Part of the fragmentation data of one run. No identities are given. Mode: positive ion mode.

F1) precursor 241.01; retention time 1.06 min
# m/z (Th)	Rel. Int.
56.04	0.08
91.39	0.06
100.07	0.05
113.69	0.05
116.97	0.08
119.09	0.08
148.96	0.05
149.94	0.08
162.97	1.00
163.96	0.06
163.98	0.06
164.97	0.09
175.98	0.06
179.98	0.08
180.98	0.49
197.99	0.08
199.00	0.14
201.01	0.06

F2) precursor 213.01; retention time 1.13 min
# m/z (Th)	Rel. Int.
90.48	0.07
97.99	0.11
99.49	0.18
101.92	0.06
107.00	0.18
108.49	0.14
116.00	0.26
117.50	0.11
125.01	0.07
126.01	0.06
135.05	0.22
137.00	0.67
138.02	0.06
146.01	1.00
146.51	0.11
147.01	0.13
155.51	0.07
176.01	0.18

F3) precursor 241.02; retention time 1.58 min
# m/z (Th)	Rel. Int.
70.06	0.11
87.16	0.08
144.99	0.10
161.52	0.12
162.97	1.00
163.98	0.19
171.11	0.07
173.99	0.09
179.97	0.07
180.98	0.42
181.99	0.08
182.98	0.09
195.04	0.08
198.99	0.07
201.19	0.07
207.94	0.08
209.96	0.07
234.04	0.07

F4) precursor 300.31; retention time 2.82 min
# m/z (Th)	Rel. Int.
50.72	0.03
109.10	0.03
123.11	0.03
140.14	0.07
151.11	0.03
153.09	0.03
159.10	0.03
163.15	0.03
171.12	0.03
180.99	0.03
209.15	0.04
223.95	0.06
227.72	0.03
257.25	0.05
258.25	0.03
264.24	0.03
275.20	0.05
300.28	1.00

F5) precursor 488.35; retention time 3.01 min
# m/z (Th)	Rel. Int.
186.92	0.03
221.00	0.04
261.16	0.03
264.15	0.03
283.17	0.04
315.15	0.04
343.61	0.04
360.64	0.03
362.83	0.03
413.27	0.14
414.28	0.03
432.29	0.03
452.24	0.03
470.29	0.12
470.35	0.03
486.28	0.03
487.98	0.04
488.30	1.00

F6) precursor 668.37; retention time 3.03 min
# m/z (Th)	Rel. Int.
137.02	0.08
158.96	0.07
265.15	0.08
295.07	0.09
307.04	0.09
339.15	0.11
378.16	0.11
422.18	0.10
423.20	0.12
489.02	0.09
516.24	0.09
534.51	0.08
580.25	0.08
587.25	0.08
588.24	0.10
632.31	0.14
668.12	0.09
668.29	1.00

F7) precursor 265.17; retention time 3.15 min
# m/z (Th)	Rel. Int.
48.95	0.06
89.79	0.07
98.97	0.06
109.01	0.06
109.10	0.07
135.08	0.06
157.05	0.07
178.51	0.06
187.94	0.06
193.06	0.06
220.31	0.06
231.63	0.08
232.03	0.06
232.10	0.06
263.13	0.09
263.16	0.08
265.11	0.10
265.14	1.00

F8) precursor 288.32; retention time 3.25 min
# m/z (Th)	Rel. Int.
102.09	0.05
116.11	0.06
139.98	0.05
158.99	0.05
177.00	0.06
182.06	0.06
184.91	0.05
203.59	0.05
211.20	0.06
211.99	0.07
235.06	0.05
241.11	0.06
247.13	0.09
249.61	0.06
276.61	0.06
286.31	0.16
288.29	1.00
288.33	0.05

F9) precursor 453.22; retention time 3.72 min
# m/z (Th)	Rel. Int.
177.00	0.07
222.89	0.06
269.87	0.05
308.15	0.05
313.20	0.05
317.91	0.06
331.15	0.05
336.09	0.07
354.91	0.05
362.39	0.05
384.04	0.06
391.21	0.05
393.06	0.07
403.62	0.08
417.24	0.05
435.24	0.06
453.16	1.00
453.22	0.06

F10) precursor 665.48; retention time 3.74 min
# m/z (Th)	Rel. Int.
174.98	0.05
226.94	0.07
249.17	0.05
313.20	0.04
319.19	0.05
343.06	0.04
353.18	0.04
368.90	0.05
435.82	0.04
437.19	0.16
454.18	0.04
479.53	0.04
535.44	0.05
570.61	0.06
621.24	0.04
633.18	0.04
663.40	0.04
665.41	1.00

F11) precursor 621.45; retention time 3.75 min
# m/z (Th)	Rel. Int.
137.02	0.07
146.99	0.07
160.62	0.08
183.07	0.07
231.10	0.06
288.92	0.09
313.17	0.07
345.18	0.07
347.03	0.08
362.81	0.07
428.83	0.07
440.21	0.08
477.32	0.07
480.81	0.07
529.20	0.07
577.15	0.06
596.20	0.08
621.38	1.00

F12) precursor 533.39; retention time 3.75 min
# m/z (Th)	Rel. Int.
179.10	0.09
186.16	0.10
207.14	0.09
210.10	0.08
271.63	0.08
288.20	0.09
301.17	0.08
302.89	0.12
332.92	0.07
357.88	0.07
370.89	0.07
375.20	0.09
405.01	0.07
422.87	0.08
485.21	0.10
486.16	0.08
523.20	0.08
533.33	1.00

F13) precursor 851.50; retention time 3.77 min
# m/z (Th)	Rel. Int.
218.92	0.04
233.12	0.05
263.13	0.05
276.89	0.04
437.19	1.00
438.10	0.05
438.19	0.26
439.20	0.10
440.68	0.04
498.90	0.04
571.72	0.04
615.93	0.05
697.83	0.05
705.85	0.04
717.82	0.05
795.39	0.06
808.01	0.07
846.59	0.04

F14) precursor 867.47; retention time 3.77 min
# m/z (Th)	Rel. Int.
71.34	0.03
239.97	0.03
257.15	0.03
346.56	0.03
367.51	0.03
385.92	0.04
413.66	0.03
418.22	0.03
437.19	0.08
450.06	0.03
453.05	0.03
453.17	1.00
453.33	0.04
454.17	0.29
455.17	0.14
456.16	0.03
595.86	0.03
709.65	0.03

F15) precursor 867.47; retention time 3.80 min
# m/z (Th)	Rel. Int.
270.97	0.05
288.92	0.05
319.14	0.05
361.89	0.04
371.85	0.04
434.33	0.04
437.19	0.05
438.20	0.05
449.90	0.05
451.78	0.04
453.17	1.00
454.17	0.23
455.17	0.17
456.17	0.08
470.98	0.05
559.92	0.05
609.08	0.04
791.14	0.04

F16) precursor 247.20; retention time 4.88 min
# m/z (Th)	Rel. Int.
98.96	0.10
117.08	0.10
135.05	0.13
149.09	0.10
149.90	0.08
165.13	0.09
165.90	0.09
177.09	0.17
185.98	0.09
194.13	0.12
199.03	0.09
202.03	0.10
205.12	0.08
211.93	0.08
222.02	0.08
230.89	0.08
245.10	0.09
247.17	1.00

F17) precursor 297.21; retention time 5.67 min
# m/z (Th)	Rel. Int.
88.37	0.08
95.08	0.07
140.05	0.08
177.16	0.07
183.13	0.07
196.33	0.08
212.99	0.07
216.58	0.07
225.11	0.09
226.96	0.09
242.11	0.08
255.60	0.09
262.22	0.09
263.93	0.08
269.90	0.08
279.23	0.08
297.18	1.00
297.24	0.11

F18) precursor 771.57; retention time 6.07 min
# m/z (Th)	Rel. Int.
198.96	0.09
244.02	0.06
263.12	0.06
330.93	0.06
362.95	0.07
427.24	0.07
475.96	0.07
513.85	0.05
569.12	0.06
569.88	0.05
637.22	0.07
652.88	0.06
654.32	0.07
660.57	0.05
666.79	0.06
673.74	0.06
728.79	0.06
771.48	1.00

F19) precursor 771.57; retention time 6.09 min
# m/z (Th)	Rel. Int.
134.10	0.06
176.05	0.05
226.95	0.06
243.94	0.05
288.91	0.05
291.10	0.06
335.16	0.07
371.17	0.05
373.16	0.05
419.18	0.05
421.20	0.05
487.22	0.06
589.85	0.05
623.49	0.05
701.08	0.05
767.59	0.05
771.49	1.00
771.65	0.05

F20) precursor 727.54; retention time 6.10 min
# m/z (Th)	Rel. Int.
176.04	0.04
226.94	0.04
313.18	0.05
315.19	0.04
371.16	0.05
375.17	0.05
399.83	0.04
418.83	0.04
600.22	0.05
620.78	0.05
632.06	0.04
649.85	0.04
681.80	0.05
727.46	1.00
727.58	0.04

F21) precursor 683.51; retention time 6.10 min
# m/z (Th)	Rel. Int.
215.09	0.06
241.05	0.07
255.26	0.07
288.92	0.08
306.14	0.06
311.11	0.06
341.91	0.07
370.84	0.06
408.91	0.07
510.90	0.06
571.75	0.06
590.21	0.07
599.31	0.07
614.85	0.07
617.23	0.06
630.78	0.06
683.12	0.06
683.43	1.00

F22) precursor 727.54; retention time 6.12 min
# m/z (Th)	Rel. Int.
133.99	0.05
226.95	0.06
228.13	0.03
234.12	0.03
287.16	0.03
295.07	0.03
348.93	0.03
410.80	0.03
461.17	0.05
534.37	0.03
585.94	0.05
593.14	0.03
642.35	0.04
656.72	0.03
659.26	0.03
668.48	0.04
724.51	0.03
727.46	1.00

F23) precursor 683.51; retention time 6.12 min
# m/z (Th)	Rel. Int.
57.83	0.05
155.06	0.04
229.12	0.06
254.90	0.04
262.92	0.04
278.88	0.04
295.13	0.04
397.19	0.05
416.20	0.04
417.19	0.04
435.24	0.06
491.80	0.04
563.64	0.06
595.51	0.06
598.31	0.05
648.52	0.05
679.44	0.05
683.43	1.00

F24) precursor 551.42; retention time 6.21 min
# m/z (Th)	Rel. Int.
112.05	0.04
186.08	0.13
215.09	0.05
288.92	0.05
303.14	0.05
330.93	0.04
351.89	0.06
407.85	0.04
410.84	0.04
425.23	0.04
457.27	0.05
465.27	0.05
466.24	0.05
467.24	0.05
470.94	0.05
528.18	0.05
551.35	1.00
551.46	0.04

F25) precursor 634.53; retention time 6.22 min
# m/z (Th)	Rel. Int.
122.10	0.34
176.03	0.39
177.11	0.27
226.17	0.35
226.95	0.35
291.23	0.27
294.16	0.30
309.19	0.28
405.89	0.27
418.87	0.29
419.18	0.33
434.89	0.27
513.12	0.27
526.78	0.33
570.86	0.27
608.80	0.27
617.41	0.48
634.44	1.00

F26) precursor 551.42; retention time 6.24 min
# m/z (Th)	Rel. Int.
141.99	0.03
171.06	0.03
200.10	0.03
210.90	0.03
223.92	0.03
230.11	0.04
418.88	0.03
440.05	0.03
450.55	0.04
465.24	0.09
478.86	0.03
480.18	0.04
488.91	0.03
507.32	0.04
516.78	0.03
551.19	0.03
551.28	0.09
551.36	1.00

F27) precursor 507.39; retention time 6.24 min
# m/z (Th)	Rel. Int.
127.04	0.11
133.98	0.07
135.00	0.06
172.07	0.07
197.23	0.06
214.91	0.07
226.90	0.07
230.11	0.07
261.13	0.07
333.18	0.08
365.09	0.10
367.93	0.07
383.84	0.07
397.46	0.07
437.17	0.07
441.11	0.07
481.19	0.07
507.33	1.00

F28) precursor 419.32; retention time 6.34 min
# m/z (Th)	Rel. Int.
194.94	0.05
224.89	0.05
235.10	0.06
241.93	0.08
244.11	0.05
251.01	0.04
285.40	0.05
293.13	0.05
300.92	0.05
308.79	0.06
333.16	0.05
335.16	0.04
345.88	0.05
350.91	0.06
354.18	0.05
417.23	0.05
419.19	0.03
419.28	1.00

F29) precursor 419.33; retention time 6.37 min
# m/z (Th)	Rel. Int.
149.02	0.04
155.11	0.03
212.57	0.03
221.06	0.03
283.11	0.03
293.13	0.02
319.18	0.02
333.19	0.04
338.16	0.02
394.19	0.03
394.94	0.03
410.18	0.03
410.85	0.03
417.25	0.03
417.76	0.03
419.18	0.11
419.28	1.00
419.65	0.03

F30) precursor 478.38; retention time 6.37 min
# m/z (Th)	Rel. Int.
221.10	0.07
224.91	0.08
299.03	0.07
329.21	0.07
367.20	0.06
397.18	0.06
405.24	0.08
407.99	0.06
410.19	0.07
412.87	0.08
433.63	0.08
435.26	0.11
446.28	0.06
469.27	0.06
474.22	0.06
475.28	0.07
476.29	0.07
478.32	1.00

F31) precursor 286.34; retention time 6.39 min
# m/z (Th)	Rel. Int.
85.45	0.06
111.52	0.08
127.15	0.07
159.90	0.06
187.11	0.07
198.02	0.06
199.76	0.07
219.18	0.07
239.51	0.06
239.67	0.07
251.16	0.07
267.20	0.07
271.13	0.07
279.91	0.07
284.16	0.08
284.29	0.07
284.33	0.12
286.31	1.00

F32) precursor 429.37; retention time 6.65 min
# m/z (Th)	Rel. Int.
97.03	0.05
135.22	0.05
212.38	0.05
250.94	0.05
251.13	0.05
292.04	0.06
319.16	0.06
324.32	0.05
338.41	0.06
369.96	0.06
378.05	0.06
384.68	0.05
391.00	0.05
397.13	0.05
408.21	0.06
418.61	0.06
427.27	0.08
429.32	1.00

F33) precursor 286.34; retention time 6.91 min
# m/z (Th)	Rel. Int.
66.89	0.02
111.12	0.02
144.10	0.02
157.41	0.03
173.03	0.02
178.70	0.02
200.07	0.03
206.13	0.02
209.19	0.02
218.63	0.03
220.93	0.04
227.18	0.03
228.06	0.02
240.93	0.04
284.29	0.03
284.33	0.11
286.18	0.02
286.31	1.00

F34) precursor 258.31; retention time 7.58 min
# m/z (Th)	Rel. Int.
102.09	0.07
107.26	0.06
113.11	0.05
133.11	0.07
135.12	0.07
154.07	0.09
175.15	0.08
201.16	0.07
203.61	0.06
209.42	0.06
215.18	0.07
216.97	0.09
221.23	0.06
241.20	0.07
256.08	0.06
256.26	0.54
258.20	0.06
258.28	1.00

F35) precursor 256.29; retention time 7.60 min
# m/z (Th)	Rel. Int.
46.60	0.04
87.45	0.03
97.06	0.04
124.84	0.03
125.09	0.04
126.09	0.03
145.10	0.06
161.13	0.03
162.74	0.04
171.13	0.03
187.13	0.04
200.54	0.03
201.17	0.06
213.92	0.03
214.92	0.05
228.81	0.03
237.22	0.04
256.26	1.00

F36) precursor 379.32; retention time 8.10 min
# m/z (Th)	Rel. Int.
51.57	0.06
89.15	0.06
145.94	0.06
158.96	0.06
160.62	0.08
183.10	0.07
244.14	0.06
249.12	0.06
305.64	0.06
317.11	0.06
359.21	0.06
360.81	0.07
365.40	0.05
379.19	0.07
379.28	1.00
379.41	0.09

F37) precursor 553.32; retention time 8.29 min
# m/z (Th)	Rel. Int.
165.07	0.07
216.92	0.05
220.93	0.05
226.95	0.08
343.56	0.05
347.20	0.05
356.90	0.05
366.05	0.05
430.91	0.05
437.83	0.05
470.98	0.07
485.79	0.05
493.18	0.05
516.82	0.06
518.84	0.05
533.51	0.05
540.90	0.05
553.26	1.00

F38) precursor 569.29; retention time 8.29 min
# m/z (Th)	Rel. Int.
111.08	0.07
111.99	0.05
158.97	0.09
159.96	0.14
190.06	0.06
197.01	0.07
226.96	0.06
281.18	0.05
336.18	0.06
354.07	0.06
382.70	0.08
395.25	0.06
437.26	0.05
450.83	0.06
456.82	0.05
543.77	0.07
567.36	0.07
569.23	1.00

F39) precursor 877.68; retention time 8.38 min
# m/z (Th)	Rel. Int.
226.95	0.18
243.94	0.09
336.93	0.08
417.18	0.08
455.13	0.08
532.19	0.10
552.75	0.09
568.20	0.11
612.81	0.09
678.59	0.08
701.69	0.09
706.82	0.09
719.85	0.08
744.76	0.08
767.69	0.08
808.24	0.09
877.45	0.09
877.58	1.00

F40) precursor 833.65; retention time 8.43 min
# m/z (Th)	Rel. Int.
73.74	0.06
215.98	0.07
226.95	0.12
293.18	0.08
297.27	0.06
489.30	0.08
560.87	0.09
601.73	0.07
631.46	0.06
632.81	0.07
634.90	0.06
698.87	0.06
702.38	0.08
702.87	0.10
717.35	0.06
771.71	0.06
833.56	1.00
833.67	0.07

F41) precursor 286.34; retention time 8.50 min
# m/z (Th)	Rel. Int.
73.01	0.05
78.41	0.05
97.10	0.05
109.11	0.05
116.10	0.05
148.99	0.05
149.94	0.05
173.01	0.05
195.58	0.05
197.09	0.05
220.93	0.05
244.06	0.05
257.47	0.06
260.21	0.05
261.89	0.06
284.29	0.12
284.33	0.05
286.31	1.00

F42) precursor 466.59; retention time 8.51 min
# m/z (Th)	Rel. Int.
70.58	0.08
127.10	0.06
128.95	0.05
206.53	0.08
226.95	0.05
262.92	0.08
263.12	0.05
270.31	0.07
365.15	0.06
371.26	0.05
384.39	0.05
463.27	0.05
463.78	0.05
466.29	0.06
466.32	0.08
466.54	1.00

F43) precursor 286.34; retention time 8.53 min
# m/z (Th)	Rel. Int.
111.12	0.06
123.11	0.05
144.10	0.05
147.10	0.06
161.42	0.07
172.75	0.07
192.21	0.07
208.75	0.05
217.08	0.05
220.94	0.04
247.89	0.05
268.30	0.17
271.17	0.07
284.29	0.04
284.33	0.04
286.20	0.07
286.31	1.00

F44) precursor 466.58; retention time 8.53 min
# m/z (Th)	Rel. Int.
209.02	0.06
214.25	0.06
228.98	0.06
235.60	0.06
243.27	0.07
265.69	0.07
341.12	0.07
349.16	0.08
376.84	0.07
397.20	0.08
419.17	0.07
427.29	0.10
449.80	0.06
454.33	0.09
464.91	0.07
466.45	0.07
466.53	1.00
466.82	0.06

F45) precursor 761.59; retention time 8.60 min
# m/z (Th)	Rel. Int.
168.53	0.04
226.96	0.04
230.95	0.04
288.92	0.07
332.16	0.04
370.09	0.05
422.88	0.05
424.90	0.07
425.82	0.04
492.89	0.04
499.90	0.04
540.72	0.04
553.28	0.04
639.34	0.05
641.30	0.05
650.31	0.04
761.50	1.00
761.87	0.04

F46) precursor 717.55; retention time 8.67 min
# m/z (Th)	Rel. Int.
226.95	0.08
302.20	0.03
313.01	0.04
369.19	0.03
376.96	0.04
430.92	0.04
443.89	0.03
503.28	0.04
555.27	0.03
623.82	0.03
638.87	0.03
670.82	0.04
674.40	0.04
713.52	0.03
715.37	0.04
717.47	1.00
717.63	0.03
717.94	0.04

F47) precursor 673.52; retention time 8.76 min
# m/z (Th)	Rel. Int.
135.00	0.04
200.94	0.04
226.95	0.09
301.37	0.03
325.09	0.04
336.94	0.05
354.88	0.04
362.92	0.04
425.91	0.04
437.18	0.04
467.55	0.04
516.30	0.04
565.12	0.04
591.14	0.04
651.99	0.04
656.08	0.04
671.42	0.04
673.45	1.00

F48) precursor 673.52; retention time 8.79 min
# m/z (Th)	Rel. Int.
165.09	0.04
214.10	0.05
217.95	0.04
226.94	0.04
250.92	0.04
268.96	0.04
288.88	0.04
311.26	0.05
391.20	0.04
405.92	0.04
631.51	0.05
633.48	0.04
636.41	0.05
670.50	0.05
670.95	0.07
671.46	0.05
673.16	0.05
673.45	1.00

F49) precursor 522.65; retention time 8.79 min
# m/z (Th)	Rel. Int.
133.93	0.07
226.95	0.10
243.12	0.07
257.24	0.07
270.32	0.07
288.92	0.09
309.27	0.07
382.27	0.10
388.84	0.07
389.12	0.08
435.05	0.08
453.88	0.08
520.83	0.10
522.54	0.07
522.60	1.00

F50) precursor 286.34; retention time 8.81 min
# m/z (Th)	Rel. Int.
54.08	0.04
75.88	0.04
82.21	0.04
127.15	0.04
148.27	0.05
176.57	0.04
184.05	0.04
206.98	0.04
213.08	0.04
220.93	0.11
261.90	0.04
267.22	0.05
267.71	0.04
268.31	0.05
284.22	0.04
284.29	0.64
286.12	0.04
286.31	1.00

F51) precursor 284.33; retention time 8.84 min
# m/z (Th)	Rel. Int.
59.90	0.03
64.76	0.03
67.79	0.03
109.10	0.03
111.09	0.03
125.10	0.03
125.13	0.03
158.03	0.03
174.81	0.03
184.55	0.04
236.40	0.03
248.60	0.03
254.99	0.03
257.14	0.03
258.70	0.03
264.93	0.04
273.15	0.05
284.29	1.00

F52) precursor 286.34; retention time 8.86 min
# m/z (Th)	Rel. Int.
71.92	0.05
97.11	0.07
99.94	0.04
116.11	0.04
140.30	0.04
181.05	0.05
183.29	0.04
184.24	0.04
189.86	0.04
214.53	0.05
220.93	0.05
224.61	0.05
240.00	0.04
250.05	0.04
253.29	0.04
268.29	0.04
284.29	0.67
286.31	1.00

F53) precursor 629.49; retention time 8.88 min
# m/z (Th)	Rel. Int.
181.62	0.05
214.66	0.07
216.91	0.08
220.93	0.13
226.95	0.05
242.93	0.06
251.18	0.06
288.92	0.05
301.22	0.07
426.13	0.05
467.81	0.05
492.88	0.06
494.29	0.06
525.81	0.06
563.11	0.07
570.41	0.07
611.33	0.06
629.42	1.00

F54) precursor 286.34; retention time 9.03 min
# m/z (Th)	Rel. Int.
64.52	0.07
158.11	0.09
195.18	0.08
220.43	0.09
220.94	0.05
284.29	0.23
286.31	1.00

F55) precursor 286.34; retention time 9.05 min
# m/z (Th)	Rel. Int.
66.09	0.09
103.95	0.07
113.13	0.10
123.08	0.10
175.95	0.06
233.10	0.06
247.14	0.07
284.26	0.07
284.29	0.20
286.14	0.08
286.22	0.06
286.31	1.00

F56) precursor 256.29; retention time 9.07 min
# m/z (Th)	Rel. Int.
111.79	0.02
114.66	0.02
116.97	0.02
119.39	0.02
137.09	0.03
140.14	0.02
149.69	0.02
162.63	0.02
164.61	0.02
189.17	0.02
192.25	0.01
195.06	0.02
199.11	0.02
232.93	0.01
233.90	0.02
244.37	0.02
254.17	0.01
256.26	1.00

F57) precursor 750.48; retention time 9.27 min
# m/z (Th)	Rel. Int.
158.96	0.11
207.14	0.11
226.67	0.13
226.95	0.10
332.67	0.09
360.88	0.09
547.33	0.10
660.88	0.09
662.60	0.10
678.59	0.10
681.61	0.09
695.35	0.10
709.38	1.00
710.39	0.51
711.38	0.75
712.38	0.25
750.42	0.10
750.54	0.14

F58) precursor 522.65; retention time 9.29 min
# m/z (Th)	Rel. Int.
154.98	0.03
184.89	0.04
216.92	0.03
265.14	0.04
270.32	0.05
284.31	0.03
390.85	0.04
410.91	0.03
413.81	0.03
414.76	0.04
473.95	0.04
480.26	0.04
487.73	0.04
504.32	0.04
518.37	0.03
519.32	0.04
519.83	0.04
522.60	1.00

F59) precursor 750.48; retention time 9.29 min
# m/z (Th)	Rel. Int.
161.10	0.10
209.13	0.07
282.90	0.07
385.23	0.10
438.86	0.08
669.96	0.08
678.60	0.07
680.63	0.08
686.44	0.08
695.35	0.09
703.48	0.07
709.38	1.00
709.62	0.07
710.39	0.63
711.38	0.58
712.38	0.14
728.39	0.07
750.54	0.10

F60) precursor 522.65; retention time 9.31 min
# m/z (Th)	Rel. Int.
115.11	0.03
133.09	0.03
144.08	0.04
184.89	0.03
185.89	0.08
270.31	0.03
271.32	0.03
284.17	0.03
316.90	0.03
318.87	0.03
355.81	0.03
387.58	0.03
480.97	0.03
481.20	0.04
489.31	0.04
520.54	0.03
520.58	0.04
522.60	1.00

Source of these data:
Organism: Cyanobacteria
Acquired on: maXis
Preparation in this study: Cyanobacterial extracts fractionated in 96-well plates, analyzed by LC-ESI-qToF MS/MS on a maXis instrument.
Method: LC-ESI-qToF MS/MS, maXis
Data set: Cyanobacteria
MassIVE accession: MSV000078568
